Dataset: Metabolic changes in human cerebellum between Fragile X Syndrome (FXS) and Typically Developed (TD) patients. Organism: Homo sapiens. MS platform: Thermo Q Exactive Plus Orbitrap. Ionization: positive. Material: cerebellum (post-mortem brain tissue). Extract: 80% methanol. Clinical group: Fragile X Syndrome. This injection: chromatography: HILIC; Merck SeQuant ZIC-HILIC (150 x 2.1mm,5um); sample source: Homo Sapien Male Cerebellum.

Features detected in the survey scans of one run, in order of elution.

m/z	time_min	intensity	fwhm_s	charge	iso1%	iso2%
830.756	10.45	7.5e4	12	-	-	-
297.048	10.45	5.8e4	12	-	-	-
447.039	10.45	5.0e4	13	-	-	-
269.077	10.45	3.8e4	9	-	-	-
399.250	10.45	3.2e4	76	-	-	-
158.045	10.45	3.2e4	10	-	-	-
299.085	10.45	2.9e4	9	-	-	-
200.128	10.45	2.8e4	35	-	-	-
241.082	10.45	2.8e4	7	-	-	-
418.379	10.45	2.6e4	23	-	-	-
155.997	10.45	2.6e4	16	-	-	-
138.091	10.45	2.4e4	12	-	-	-
140.107	10.45	2.4e4	48	-	-	-
758.220	10.45	2.1e4	32	-	-	-
277.103	10.47	2.0e5	10	1	13	-
664.539	10.47	3.6e4	12	-	-	-
195.088	10.47	2.4e4	16	-	-	-
164.107	10.47	2.3e4	25	-	-	-
114.105	10.47	2.1e4	47	-	-	-
437.345	10.47	2.1e4	10	-	-	-
711.719	10.47	2.1e4	13	-	-	-
162.113	10.47	1.6e4	16	-	-	-
830.506	10.49	6.4e4	26	-	-	-
711.790	10.49	3.3e4	9	-	-	-
830.253	10.49	2.9e4	18	-	-	-
166.064	10.49	2.5e4	15	-	-	-
176.092	10.49	2.3e4	13	-	-	-
143.118	10.49	2.1e4	23	-	-	-
258.170	10.49	2.1e4	19	-	-	-
230.139	10.49	1.9e4	7	-	-	-
766.699	10.52	1.1e5	15	-	-	-
242.642	10.52	8.3e4	12	-	-	-
315.889	10.52	2.4e4	9	-	-	-
302.196	10.52	1.9e4	28	-	-	-
664.941	10.54	3.7e4	10	-	-	-
140.996	10.54	2.2e4	53	-	-	-
181.122	10.57	2.4e4	28	-	-	-
117.139	10.57	2.1e4	22	-	-	-
190.050	10.57	1.9e4	13	-	-	-
184.133	10.57	1.9e4	22	-	-	-
532.384	10.59	6.1e4	95	-	-	-
169.097	10.59	2.2e4	26	-	-	-
183.149	10.59	1.8e4	12	-	-	-
664.741	10.62	4.1e4	12	-	-	-
274.274	10.62	3.0e4	130	-	-	-
171.100	10.62	2.6e4	25	-	-	-
610.184	10.62	2.4e4	12	-	-	-
261.037	10.64	1.6e5	12	-	-	-
262.092	10.64	8.9e4	12	-	-	-
232.170	10.64	4.2e4	206	-	-	-
306.094	10.64	3.3e4	10	-	-	-
709.515	10.64	3.1e4	64	-	-	-
128.071	10.64	3.1e4	80	-	-	-
153.102	10.64	3.1e4	75	-	-	-
195.138	10.64	2.7e4	15	-	-	-
171.157	10.64	2.6e4	25	-	-	-
236.921	10.64	2.0e4	15	-	-	-
174.007	10.64	1.6e4	10	-	-	-
283.019	10.66	5.2e4	12	-	-	-
307.150	10.66	2.9e4	12	-	-	-
155.047	10.66	2.3e4	12	-	-	-
186.912	10.66	1.8e4	9	-	-	-
766.544	10.69	8.4e4	10	-	-	-
216.878	10.69	4.5e4	45	-	-	-
278.898	10.69	2.9e4	29	-	-	-
144.065	10.69	2.4e4	59	-	-	-
139.087	10.69	2.2e4	18	-	-	-
174.113	10.69	2.0e4	13	-	-	-
232.852	10.69	1.8e4	12	-	-	-
198.185	10.69	1.8e4	15	-	-	-
830.338	10.71	5.5e4	21	-	-	-
766.466	10.71	4.9e4	26	-	-	-
149.060	10.71	2.4e4	38	-	-	-
830.254	10.74	4.2e4	19	-	-	-
152.107	10.74	3.0e4	20	-	-	-
98.985	10.74	2.8e4	47	-	-	-
663.452	10.74	2.4e4	25	-	-	-
224.958	10.76	2.9e4	38	-	-	-
290.269	10.76	2.3e4	32	-	-	-
164.092	10.76	2.2e4	29	-	-	-
186.008	10.76	1.6e4	12	-	-	-
712.007	10.79	1.1e5	16	-	-	-
766.621	10.79	7.7e4	16	-	-	-
249.929	10.79	2.6e4	18	-	-	-
124.059	10.79	2.4e4	40	-	-	-
753.518	10.79	2.3e4	13	-	-	-
766.852	10.81	6.9e4	34	-	-	-
830.840	10.81	6.0e4	28	-	-	-
767.083	10.81	5.7e4	34	-	-	-
713.220	10.81	3.3e4	16	-	-	-
206.083	10.81	2.8e4	22	-	-	-
184.889	10.81	2.3e4	18	-	-	-
766.930	10.84	7.3e4	72	-	-	-
260.197	10.84	3.5e4	9	-	-	-
830.923	10.84	3.2e4	16	-	-	-
122.089	10.84	2.8e4	16	-	-	-
185.117	10.84	1.6e4	25	-	-	-
711.935	10.86	9.3e4	13	-	-	-
141.091	10.86	2.9e4	79	-	-	-
173.165	10.86	2.2e4	22	-	-	-
